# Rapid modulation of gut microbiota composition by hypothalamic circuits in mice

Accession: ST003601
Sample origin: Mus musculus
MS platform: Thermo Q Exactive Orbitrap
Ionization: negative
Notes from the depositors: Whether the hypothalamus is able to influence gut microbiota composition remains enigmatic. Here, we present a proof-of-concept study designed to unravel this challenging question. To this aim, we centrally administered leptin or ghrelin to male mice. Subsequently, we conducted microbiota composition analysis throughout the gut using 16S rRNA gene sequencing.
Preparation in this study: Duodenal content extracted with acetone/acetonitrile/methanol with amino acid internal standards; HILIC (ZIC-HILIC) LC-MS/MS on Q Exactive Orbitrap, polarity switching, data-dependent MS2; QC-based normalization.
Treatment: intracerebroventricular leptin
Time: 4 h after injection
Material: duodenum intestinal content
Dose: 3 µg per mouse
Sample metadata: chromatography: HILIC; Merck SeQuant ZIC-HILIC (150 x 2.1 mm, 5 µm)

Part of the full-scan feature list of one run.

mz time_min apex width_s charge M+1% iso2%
165.0236 3.29 1.1e6 13 1 10 -
128.0705 3.29 8.1e5 13 - - -
189.0412 3.35 1.7e6 16 1 9 -
512.3083 3.35 1.5e6 16 1 35 -
512.3010 3.35 1.2e6 16 - - -
320.1172 3.35 8.0e5 13 - - -
261.0071 3.35 7.7e5 10 - - -
510.2526 3.40 4.0e6 13 1 27 -
199.0730 3.40 1.5e6 16 1 7 -
496.2736 3.46 1.3e7 16 1 28 -
92.0076 3.46 1.8e6 26 - - -
498.2527 3.46 1.5e6 19 1 26 -
247.0030 3.46 7.6e5 16 - - -
188.0572 3.51 1.7e7 13 1 7 -
687.3561 3.51 1.1e6 13 1 35 -
209.0421 3.51 7.8e5 13 1 6 -
146.0470 3.56 1.6e7 13 1 6 -
89.0250 3.56 7.9e6 16 - - -
195.0517 3.56 5.8e6 13 1 6 -
185.0230 3.56 2.5e6 13 1 7 30
149.0465 3.56 2.0e6 13 1 5 -
381.1014 3.56 1.8e6 20 1 22 5
68.9958 3.56 9.2e5 55 - - -
351.0691 3.62 7.8e5 16 1 11 11
146.0292 3.73 1.4e6 20 - - -
131.0473 3.73 1.2e6 13 - - -
132.8690 3.73 1.1e6 55 - - -
89.0249 3.78 5.9e6 23 - - -
61.9882 3.78 4.9e6 13 - - -
91.0043 3.89 7.8e7 36 - - -
498.2899 4.16 8.3e7 58 1 30 3
312.0948 4.38 1.3e6 16 1 15 -
512.2690 4.48 5.4e7 23 1 30 2
135.0324 4.54 1.6e7 10 1 9 2
212.0028 4.54 8.5e5 10 - - -
91.0044 4.59 7.0e7 13 - - -
494.2578 4.59 1.9e6 13 1 28 -
181.0376 4.59 8.7e5 16 - - -
556.3325 4.59 8.5e5 13 1 31 -
254.9817 4.65 1.0e7 20 1 6 4
554.3163 4.65 3.2e6 13 1 33 -
160.0448 4.65 8.7e5 46 - - -
747.5187 4.76 1.9e6 20 1 39 10
187.0732 4.86 5.3e6 16 1 7 1
132.8691 4.86 1.1e6 16 - - -
68.9958 4.86 1.0e6 23 - - -
89.0250 4.92 4.8e6 33 - - -
185.0230 4.92 4.2e6 23 1 6 32
61.9883 4.92 3.9e6 23 - - -
226.9969 4.92 2.6e6 20 1 6 -
92.0076 4.92 1.9e6 42 - - -
147.0311 4.92 1.6e6 23 1 5 -
149.0466 4.92 1.5e6 36 1 6 -
570.3108 4.92 1.5e6 23 1 29 5
126.9372 4.92 1.4e6 46 1 2 66
86.0001 4.92 1.2e6 16 - - -
404.1927 4.92 1.0e6 16 1 16 -
254.0153 4.92 8.5e5 23 1 8 -
212.0418 4.92 7.8e5 26 1 5 -
119.0362 4.92 7.6e5 29 1 5 -
195.0517 4.97 4.7e6 33 1 7 1
421.1365 4.97 1.5e6 13 1 18 -
279.0388 5.03 9.2e6 16 1 10 30
91.0044 5.08 8.2e7 39 1 2 -
289.0677 5.08 1.7e7 16 1 10 2
243.0623 5.08 1.1e7 16 1 9 -
306.0578 5.08 6.0e6 16 1 9 2
151.0272 5.14 6.4e7 16 1 5 -
758.3572 5.14 2.1e6 20 1 44 14
395.0958 5.14 1.8e6 13 - - -
303.0594 5.14 1.1e6 13 - - -
152.0243 5.14 8.9e5 16 - - -
214.0223 5.14 8.6e5 20 1 6 -
666.3185 5.19 2.7e6 16 1 36 9
173.0576 5.30 2.3e6 16 1 6 -
91.0043 5.36 8.3e7 13 1 2 -
61.9883 5.41 1.3e6 23 - - -
145.0153 5.46 1.1e6 13 1 3 -
91.0043 5.68 7.9e7 49 - - -
500.2684 6.22 3.8e6 13 - - -
61.9883 6.22 1.5e6 46 - - -
512.2690 6.28 1.7e8 13 1 31 -
510.2525 6.28 3.9e6 10 - - -
209.0671 6.28 1.1e6 17 1 11 -
528.2624 6.33 7.6e5 13 1 23 -
89.0250 6.39 2.8e6 36 - - -
182.9894 6.44 2.1e7 50 1 3 -
228.9944 6.44 1.3e7 50 1 4 -
112.9869 6.44 3.6e6 50 1 3 -
92.0076 6.44 2.1e6 17 - - -
766.5421 6.61 1.4e6 13 1 49 14
91.0043 6.72 9.4e7 33 1 2 -
508.2213 6.72 9.3e5 20 - - -
89.0250 6.77 2.8e6 20 - - -
742.5401 6.77 1.7e6 13 1 47 12
861.5518 6.99 1.8e6 13 1 48 -
833.5191 7.05 1.5e6 13 1 58 -
91.0043 7.10 9.6e7 32 - - -
514.2448 7.15 5.5e6 26 1 26 5
514.2527 7.15 4.3e6 23 - - -
514.2219 7.15 9.0e5 23 - - -
514.2847 7.21 8.5e8 23 1 30 4
128.5744 7.21 3.6e6 23 - - -
128.8251 7.21 9.0e5 23 - - -
512.2681 7.26 8.1e6 13 1 28 -
530.2784 7.31 4.9e6 13 1 30 -
89.0250 7.31 4.1e6 26 - - -
267.0732 7.37 7.7e7 10 1 11 -
313.0786 7.37 2.9e6 10 - - -
495.1184 7.37 2.3e6 10 1 23 -
151.0622 7.37 9.6e5 13 - - -
135.0321 7.37 8.5e5 16 - - -
149.9956 7.42 2.9e6 52 - - -
133.0154 7.42 1.9e6 39 1 6 -
348.0870 7.42 1.2e6 13 - - -
166.0189 7.48 1.1e7 10 - - -
112.9869 7.48 7.7e6 52 1 2 -
553.1006 7.48 6.7e6 13 1 25 -
61.9883 7.48 3.1e6 16 - - -
358.0448 7.48 1.4e6 10 - - -
126.9372 7.48 1.1e6 42 - - -
786.5313 7.48 9.4e5 20 1 48 16
128.9342 7.48 7.6e5 42 - - -
91.0044 7.53 1.3e8 13 - - -
360.0970 7.53 1.3e6 10 - - -
286.6035 7.53 8.6e5 10 - - -
139.0083 7.59 7.8e7 13 1 3 4
331.0343 7.59 2.8e7 13 1 10 4
530.2783 7.59 9.2e6 16 1 27 3
315.0391 7.59 6.7e6 19 1 9 4
619.2901 7.59 1.2e6 10 1 31 -
197.0673 7.59 9.6e5 13 1 9 -
175.0256 7.64 1.1e7 16 - - -
270.9456 7.64 9.0e6 13 - - -
272.9436 7.64 8.8e6 13 - - -
80.9172 7.64 2.0e6 16 - - -
78.9192 7.64 1.9e6 16 - - -
498.2890 7.64 1.3e6 10 1 26 -
222.7652 7.64 8.9e5 10 - - -
178.8161 7.64 8.7e5 16 - - -
224.7633 7.64 8.0e5 10 - - -
182.9894 7.69 3.1e7 52 1 3 -
228.9943 7.69 2.4e7 52 1 4 1
254.0153 7.69 1.2e7 13 1 6 2
226.9968 7.69 1.0e7 13 1 7 -
89.0250 7.69 4.5e6 29 - - -
476.2780 7.69 4.0e6 10 1 23 -
61.9882 7.69 3.3e6 16 - - -
237.0254 7.69 2.3e6 29 - - -
254.9509 7.69 2.0e6 13 1 8 105
145.0153 7.69 2.0e6 39 - - -
152.0033 7.69 2.0e6 10 - - -
191.0204 7.69 1.3e6 23 1 5 -
129.0206 7.69 1.2e6 39 - - -
99.0096 7.69 1.2e6 33 1 6 -
305.0124 7.69 7.6e5 16 1 8 -
124.9926 7.75 5.8e7 10 - - -
302.0268 7.75 3.2e6 10 - - -
126.9884 7.75 2.4e6 10 - - -
175.0257 7.80 4.5e8 13 1 7 1
91.0043 7.80 1.5e8 23 1 2 1
351.0573 7.80 4.6e7 10 - - -
480.3091 7.80 1.4e7 13 1 24 -
238.0206 7.80 1.2e7 13 1 6 -
211.0020 7.80 2.9e6 13 - - -
115.0049 7.80 2.8e6 13 - - -
289.0173 7.80 2.3e6 13 - - -
478.2938 7.80 2.3e6 13 1 25 -
132.8690 7.80 1.4e6 16 - - -
212.9991 7.80 1.0e6 13 - - -
599.3199 7.80 1.0e6 10 1 34 -
321.0462 7.80 9.8e5 13 - - -
367.0521 7.80 9.7e5 13 - - -
690.3192 7.80 9.0e5 13 - - -
302.9680 7.80 8.7e5 13 - - -
452.2780 7.86 9.4e6 13 1 23 -
117.0206 7.86 2.4e6 49 1 4 -
219.0150 7.86 1.7e6 26 1 8 -
142.9997 7.86 1.2e6 29 1 7 -
128.0366 7.86 1.1e6 52 - - -
571.2893 7.86 8.8e5 10 - - -
243.0622 7.86 8.2e5 13 - - -
195.0516 7.86 7.8e5 46 1 8 -
173.0100 7.91 2.6e6 46 - - -
466.3302 7.91 1.3e6 10 - - -
105.0204 7.91 1.1e6 16 - - -
215.1403 7.91 8.4e5 10 - - -
91.0044 7.96 1.5e8 20 1 0 -
288.6193 7.96 5.9e6 13 2 27 -
179.0570 7.96 2.4e6 13 - - -
578.2466 7.96 9.1e5 10 - - -
194.1041 8.02 2.8e7 20 1 7 1
266.0878 8.02 2.1e6 19 1 11 -
220.0830 8.02 8.7e5 13 - - -
124.9927 8.13 5.0e6 10 - - -
80.9656 8.13 2.7e6 10 - - -
854.5945 8.13 1.2e6 13 1 47 16
850.5633 8.13 9.2e5 13 1 57 -
826.5618 8.18 3.6e6 13 1 54 28
382.1004 8.18 1.1e6 13 1 15 -
300.1928 8.24 3.0e6 14 1 13 -
225.0621 8.24 1.8e6 17 1 8 -
164.0727 8.30 7.3e6 10 1 9 -
802.5625 8.30 3.8e6 17 1 48 23
830.5927 8.30 1.7e6 20 1 48 17
157.0378 8.46 3.4e7 13 - - -
295.6091 8.46 4.4e6 13 2 23 -
592.2257 8.46 1.1e6 13 1 27 -
330.2035 8.51 1.7e6 16 1 18 -
393.2000 8.51 8.3e5 13 - - -
91.0044 8.57 1.5e8 39 - - -
175.0258 8.57 8.4e6 16 1 6 1
61.9883 8.57 5.8e6 16 - - -
514.2838 8.57 4.3e6 19 1 30 3
133.0155 8.57 4.2e6 16 1 4 -
145.0154 8.57 3.8e6 16 1 5 -
130.0886 8.57 3.0e6 13 1 4 -
286.1771 8.57 2.6e6 13 1 16 -
371.2303 8.57 2.2e6 13 1 19 -
358.1986 8.57 1.6e6 13 1 17 -
322.1540 8.57 1.3e6 13 1 16 33
349.1731 8.57 1.1e6 13 - - -
407.2062 8.57 8.5e5 13 - - -
434.2258 8.57 7.5e5 13 1 15 -
182.9894 8.62 2.5e7 49 1 3 -
228.9944 8.62 1.7e7 49 1 4 1
112.9869 8.62 6.6e6 49 1 2 -
89.0251 8.62 3.9e6 55 - - -
254.0155 8.62 2.5e6 16 1 7 -
283.0782 8.62 2.3e6 13 1 9 -
364.1880 8.62 2.0e6 13 1 18 62
231.9320 8.62 1.6e6 16 - - -
224.0240 8.62 1.0e6 13 - - -
235.1092 8.62 1.0e6 10 - - -
201.1253 8.68 7.2e6 10 1 8 -
294.6014 8.68 1.1e6 13 2 29 -
288.6193 8.73 1.2e6 16 2 27 -
316.1879 8.73 8.3e5 13 - - -
167.0221 8.78 3.6e7 13 - - -
747.5667 8.78 4.7e6 13 1 49 14
80.9753 8.78 3.7e6 10 - - -
231.1352 8.84 2.1e6 16 1 10 -
425.0854 8.84 1.9e6 13 - - -
235.1090 8.84 1.6e6 10 1 15 -
737.5379 8.84 1.3e6 13 1 45 41
267.1113 8.84 8.9e5 13 - - -
217.0489 8.89 3.5e7 10 - - -
219.0459 8.89 1.1e7 10 - - -
82.9724 8.89 8.3e6 13 - - -
414.2356 8.89 3.2e6 16 - - -
203.0833 8.89 2.1e6 10 - - -
181.0726 8.89 2.0e6 10 - - -
357.0890 8.89 1.1e6 23 1 11 -
80.9752 8.95 4.1e7 19 - - -
256.0594 8.95 2.4e7 10 1 8 30
554.3024 8.95 5.5e6 10 1 30 -
564.3308 8.95 3.8e6 10 1 28 -
70.9462 8.95 1.2e6 13 - - -
72.9433 8.95 8.6e5 10 - - -
558.3337 9.00 7.2e6 10 1 25 29
568.3624 9.00 3.8e6 10 - - -
556.3180 9.00 9.5e5 13 1 26 15
296.6172 9.06 1.3e8 13 2 30 -
594.2411 9.06 2.3e7 13 1 28 8
297.6150 9.06 7.5e6 13 2 30 -
540.3294 9.06 6.9e6 10 1 28 -
530.3009 9.11 1.3e7 13 1 24 30
217.0489 9.16 1.0e8 10 1 7 33
80.9752 9.16 6.6e7 26 1 1 46
164.8371 9.16 5.9e6 16 - - -
181.0727 9.16 3.6e6 10 - - -
184.0212 9.16 2.4e6 13 1 8 -
148.0449 9.16 1.8e6 13 - - -
227.0777 9.16 8.9e5 13 - - -
208.9351 9.22 1.9e6 13 - - -
70.9461 9.27 4.6e6 16 - - -
142.9740 9.27 3.8e6 16 - - -
140.9770 9.27 3.7e6 16 - - -
195.9768 9.27 3.4e6 16 - - -
72.9432 9.27 3.3e6 16 - - -
87.9732 9.27 2.9e6 16 - - -
89.9703 9.27 1.9e6 16 - - -
125.9475 9.27 8.6e5 13 - - -
123.9505 9.27 8.1e5 16 - - -
215.0335 9.32 8.4e7 16 1 7 34
61.9883 9.32 3.1e6 36 - - -
218.9657 9.38 2.5e6 39 1 3 32
259.1296 9.38 2.2e6 16 1 14 -
316.1878 9.38 1.3e6 10 - - -
352.1645 9.38 8.7e5 13 - - -
160.8432 9.43 3.6e7 16 1 2 95
164.8371 9.43 1.1e7 16 1 2 10
226.9969 9.43 8.4e6 33 1 6 1
245.0433 9.43 7.0e6 13 1 8 31
187.1096 9.43 4.5e6 16 1 8 -
158.8478 9.43 2.2e6 20 - - -
93.0086 9.43 1.6e6 39 - - -
132.8691 9.43 1.2e6 123 - - -
91.0015 9.43 1.2e6 39 - - -
221.9033 9.43 9.4e5 30 - - -
154.9997 9.43 8.2e5 83 - - -
91.0044 9.49 1.7e8 30 - - -
197.8087 9.49 2.8e7 10 - - -
195.8117 9.49 2.3e7 10 - - -
199.8057 9.49 1.3e7 10 - - -
255.8222 9.49 1.1e7 10 - - -
257.8192 9.49 1.1e7 10 - - -
259.8158 9.49 3.5e6 13 - - -
201.8027 9.49 2.7e6 10 - - -
221.0936 9.49 2.1e6 13 1 10 -
193.8162 9.49 1.4e6 10 - - -
373.2094 9.49 8.6e5 13 - - -
61.9883 9.60 7.4e6 13 - - -
112.9869 9.60 6.6e6 30 - - -
208.9352 9.60 1.6e6 13 - - -
126.9372 9.60 1.4e6 80 - - -
293.1141 9.60 1.4e6 13 - - -
105.0204 9.60 1.3e6 49 - - -
245.1143 9.60 1.0e6 16 - - -
140.9873 9.60 1.0e6 77 - - -
130.9585 9.60 8.4e5 26 - - -
254.0153 9.65 1.2e6 32 1 6 -
231.1353 9.65 9.7e5 20 1 14 -
128.9343 9.65 9.1e5 77 - - -
343.1989 9.65 8.5e5 16 - - -
116.0730 9.65 8.1e5 13 - - -
379.1754 9.65 7.7e5 16 1 25 28
305.0180 9.71 1.1e6 13 - - -
217.1198 9.76 5.0e6 16 1 9 -
89.0251 9.76 4.1e6 42 1 5 -
251.1037 9.76 2.6e6 13 1 12 -
187.8618 9.76 1.9e6 20 - - -
244.1303 9.76 1.8e6 10 - - -
258.1456 9.76 1.7e6 16 1 9 -
189.8589 9.76 1.2e6 13 - - -
253.0960 9.76 7.9e5 20 - - -
61.9883 9.82 7.1e6 35 - - -
112.9873 9.82 5.5e6 16 - - -
82.9723 9.82 4.0e6 32 - - -
278.1145 9.82 8.6e5 13 - - -
215.0335 9.87 3.7e7 13 1 6 32
225.0621 9.87 3.6e7 13 1 8 1
179.0570 9.87 2.2e7 13 1 7 1
124.0086 9.87 9.1e6 13 - - -
242.0520 9.87 7.0e6 13 1 7 -
161.0466 9.87 2.2e6 13 - - -
119.0362 9.87 1.9e6 13 - - -
113.0257 9.87 1.4e6 13 - - -
101.0254 9.87 1.3e6 13 - - -
143.0361 9.87 1.2e6 13 - - -
288.1562 9.87 1.2e6 26 1 16 -
71.0139 9.87 1.2e6 16 - - -
259.1296 9.87 7.9e5 16 - - -
180.0675 9.92 2.0e7 13 1 9 -
61.9883 9.92 6.1e6 26 - - -
322.1409 9.92 8.7e5 13 - - -
162.0783 10.03 9.2e6 13 1 6 -
152.0495 10.03 2.7e6 13 - - -
251.1037 10.03 1.5e6 13 - - -
154.0466 10.03 9.1e5 13 - - -
245.1142 10.03 8.7e5 13 - - -
82.9723 10.08 1.0e7 22 - - -
160.8431 10.08 6.6e6 35 - - -
162.8402 10.08 6.2e6 22 - - -
174.0417 10.08 2.4e6 16 1 7 -
245.9842 10.08 1.3e6 22 - - -
80.9753 10.13 2.7e7 32 - - -
351.1440 10.13 7.9e5 9 - - -
133.0155 10.19 1.3e7 67 1 5 1
197.8086 10.19 5.1e6 16 1 2 44
195.8115 10.19 4.0e6 16 1 2 -
187.9426 10.19 1.3e6 61 - - -
315.1675 10.19 1.2e6 13 1 14 -
487.2515 10.19 8.2e5 13 - - -
231.9320 10.24 1.4e7 61 - - -
182.9975 10.24 4.3e6 13 - - -
101.0254 10.24 3.3e6 13 - - -
232.9313 10.24 1.2e6 58 1 21 -
360.0716 10.24 9.7e5 10 - - -
244.1303 10.24 7.7e5 13 - - -
152.9970 10.29 3.3e6 13 - - -
207.0516 10.29 1.5e6 63 1 10 -
337.0442 10.29 1.5e6 13 - - -
287.0520 10.29 9.2e5 13 - - -
185.0228 10.35 1.6e6 10 - - -
254.9817 10.40 1.6e7 22 1 6 4
173.0100 10.40 2.1e6 80 1 8 -
173.0940 10.40 9.3e5 13 - - -
236.9713 10.40 8.2e5 19 1 6 -
61.9883 10.45 6.3e6 22 - - -
162.8402 10.45 4.9e6 16 - - -
117.0207 10.45 4.2e6 51 1 5 -
93.0088 10.45 1.9e6 32 - - -
309.0583 10.45 1.6e6 10 - - -
82.9723 10.50 7.6e6 22 - - -
255.8221 10.50 1.7e6 25 - - -
366.0800 10.50 1.6e6 13 - - -
257.8192 10.50 1.6e6 25 - - -
105.0205 10.50 1.5e6 38 - - -
288.1563 10.50 1.1e6 13 1 9 -
